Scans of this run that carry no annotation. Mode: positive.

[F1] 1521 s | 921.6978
639.4435 7
921.6990 999

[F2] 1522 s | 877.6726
595.4184 5
877.6732 999

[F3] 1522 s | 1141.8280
815.5482 6
859.5744 77
860.5784 40
861.5825 10
931.5956 11
932.5978 7
945.6132 9
1141.8293 999

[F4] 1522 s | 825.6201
245.0631 135
825.6213 999

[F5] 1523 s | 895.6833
245.0633 14
825.6199 53
826.6276 37
827.6273 12
893.6527 11
895.6850 999

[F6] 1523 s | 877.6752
877.6734 999

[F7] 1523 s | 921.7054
639.4423 9
711.4659 6
921.7009 999

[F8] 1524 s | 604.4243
604.4233 999

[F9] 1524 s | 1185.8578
860.5821 6
903.6005 76
904.6055 34
905.6055 14
975.6151 8
989.6353 6
1185.8572 999

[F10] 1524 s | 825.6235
185.0419 11
245.0636 121
246.0673 13
825.6214 999

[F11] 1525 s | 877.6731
877.6746 999

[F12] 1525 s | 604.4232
309.2800 9
604.4246 999

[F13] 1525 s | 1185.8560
859.5784 8
903.6019 98
904.6052 44
905.6106 11
975.6217 12
976.6255 8
989.6379 7
990.6386 6
1185.8569 999

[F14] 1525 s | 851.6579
851.6570 999

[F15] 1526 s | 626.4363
309.2807 8
626.4365 999

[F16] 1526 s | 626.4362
309.2803 19
626.4366 999

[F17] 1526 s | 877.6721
595.4210 6
877.6738 999

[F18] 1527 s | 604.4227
309.2780 18
604.4236 999

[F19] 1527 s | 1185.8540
859.5745 6
903.6010 75
904.6057 36
905.6127 10
975.6219 12
1185.8572 999

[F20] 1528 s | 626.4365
309.2795 16
310.2829 6
626.4360 999

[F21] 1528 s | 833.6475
833.6468 999

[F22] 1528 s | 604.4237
283.2643 9
309.2791 32
310.2841 7
604.4230 999

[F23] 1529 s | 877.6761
877.6739 999

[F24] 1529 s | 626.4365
309.2794 19
626.4361 999

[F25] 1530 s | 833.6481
833.5624 6
833.6468 999

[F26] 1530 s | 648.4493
309.2794 24
607.4698 10
613.4293 49
613.9295 21
646.4611 12
648.4498 999

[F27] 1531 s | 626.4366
309.2791 22
310.2827 5
626.4358 999

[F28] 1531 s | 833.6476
833.5583 6
833.6469 999

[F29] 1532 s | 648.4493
309.2789 25
310.2806 6
613.4292 13
613.9311 12
648.4489 999

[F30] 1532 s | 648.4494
309.2795 35
310.2830 9
613.4288 9
613.9301 8
648.4496 999

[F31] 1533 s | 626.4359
309.2789 20
310.2824 8
626.4363 999

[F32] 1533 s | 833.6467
833.5607 6
833.6470 999

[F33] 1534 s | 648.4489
309.2791 40
310.2831 10
648.4489 999

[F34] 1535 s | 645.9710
67.0541 24
69.0699 47
81.0700 35
83.0853 47
93.0701 24
95.0857 52
97.1011 23
121.1012 26
135.1168 24
247.2429 22
265.2525 61
271.1523 25
309.2793 999
310.2826 227
311.2849 31
318.2524 26
613.4274 42
613.9309 34

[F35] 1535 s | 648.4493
309.2793 44
310.2822 15
648.4489 999

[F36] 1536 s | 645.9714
67.0538 27
69.0695 33
81.0697 39
83.0855 36
95.0855 42
97.1014 27
109.1015 27
265.2523 58
271.1515 33
309.2792 999
310.2823 222
311.2860 36
613.4282 28
613.9324 21

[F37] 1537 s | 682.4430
613.4293 24
648.4496 999
648.9512 821
649.4525 314
649.9540 95

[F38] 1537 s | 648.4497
309.2798 48
310.2830 15
648.4501 999

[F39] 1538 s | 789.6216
635.9437 7
648.4546 10
648.9538 13
789.6223 999

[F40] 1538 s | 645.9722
67.0541 27
69.0700 52
79.0543 21
81.0697 41
83.0857 33
95.0858 36
97.1015 27
109.1011 21
247.2420 25
265.2529 58
271.1525 22
309.2796 999
310.2829 201
311.2860 25

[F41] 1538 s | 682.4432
613.4299 24
648.4499 999
648.9520 751
649.4536 314
649.9544 108

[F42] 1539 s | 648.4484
309.2791 49
310.2828 14
648.4486 999

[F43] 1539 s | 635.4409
69.0694 5
283.2631 21
309.2792 116
310.2827 25
633.4550 8
635.4410 999

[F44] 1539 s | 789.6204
635.4407 8
648.4484 8
787.5906 6
789.6201 999

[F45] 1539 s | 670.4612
309.2786 49
310.2814 13
635.4417 73
635.9434 57
636.4443 25
636.9474 10
668.4812 6
670.4614 999

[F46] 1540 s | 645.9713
67.0540 24
69.0697 35
81.0698 40
83.0856 38
93.0696 30
95.0855 42
97.1015 30
109.1012 21
265.2526 59
271.1517 23
309.2791 999
310.2825 215
311.2853 27

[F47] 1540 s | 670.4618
309.2792 56
310.2822 16
635.4406 39
635.9418 31
636.4447 13
670.4614 999

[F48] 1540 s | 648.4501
309.2787 44
310.2820 13
648.4488 999

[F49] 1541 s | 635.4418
283.2631 23
284.2661 7
309.2789 88
310.2813 19
633.4529 8
635.4403 999

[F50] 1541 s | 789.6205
635.9440 6
648.4457 7
648.9496 7
670.4608 13
670.9625 7
789.6198 999

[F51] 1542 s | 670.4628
309.2796 70
310.2829 19
635.4417 12
635.9437 12
636.4458 5
670.4625 999

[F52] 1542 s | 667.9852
67.0541 21
69.0699 44
81.0698 40
83.0856 29
95.0858 36
265.2526 49
271.1514 28
309.2793 999
310.2829 215
311.2859 22
635.4418 134
635.9430 81
636.4463 30
667.9852 29

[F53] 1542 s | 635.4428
283.2632 16
309.2794 62
310.2829 11
633.4553 10
635.4420 999

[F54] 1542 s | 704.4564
635.4414 57
635.9453 40
648.4471 26
648.9515 30
670.4626 999
670.9641 780
671.4655 322
671.9678 110
672.4693 27

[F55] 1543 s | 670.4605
309.2791 87
310.2825 25
635.4407 6
670.4612 999

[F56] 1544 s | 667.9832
69.0695 33
81.0697 35
83.0853 30
95.0854 32
97.1010 27
265.2526 40
271.1514 20
309.2787 999
310.2822 215
311.2852 23
635.4420 47
635.9430 36
667.9853 26

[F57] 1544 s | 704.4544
635.4415 27
635.9434 21
670.4617 999
670.9636 785
671.4651 322
671.9659 103
672.4673 31

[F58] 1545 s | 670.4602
309.2791 103
310.2825 28
670.4612 999

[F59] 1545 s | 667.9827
69.0696 39
81.0696 32
83.0853 34
95.0856 34
97.1011 23
265.2521 38
271.1514 23
309.2785 999
310.2818 228
311.2848 25
635.4388 28
635.9436 20
667.9846 25

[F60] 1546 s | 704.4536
670.4612 999
670.9632 812
671.4646 340
671.9656 101
672.4691 26

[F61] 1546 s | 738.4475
635.4409 25
635.9437 21
670.4610 999
670.9625 782
671.4644 331
671.9663 106
672.4655 21

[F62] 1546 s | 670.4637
309.2798 102
310.2831 30
670.4635 999

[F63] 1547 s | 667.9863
67.0544 22
69.0698 35
81.0697 31
83.0853 31
95.0860 36
265.2529 45
309.2795 999
310.2832 226
311.2865 33
667.9864 26

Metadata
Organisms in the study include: Alphaproteobacteria, Gammaproteobacteria, Epsilonproteobacteria, Rubrobacteridae
MS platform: maXis
This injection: material: bacterial cells; extract: acetone extract of biomass; method: C18 reversed phase, positive ESI, maXis QToF
Study: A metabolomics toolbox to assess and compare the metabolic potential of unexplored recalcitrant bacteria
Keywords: recalcitrant bacteria, marine bacteria, soil bacteria, novel bacteria species
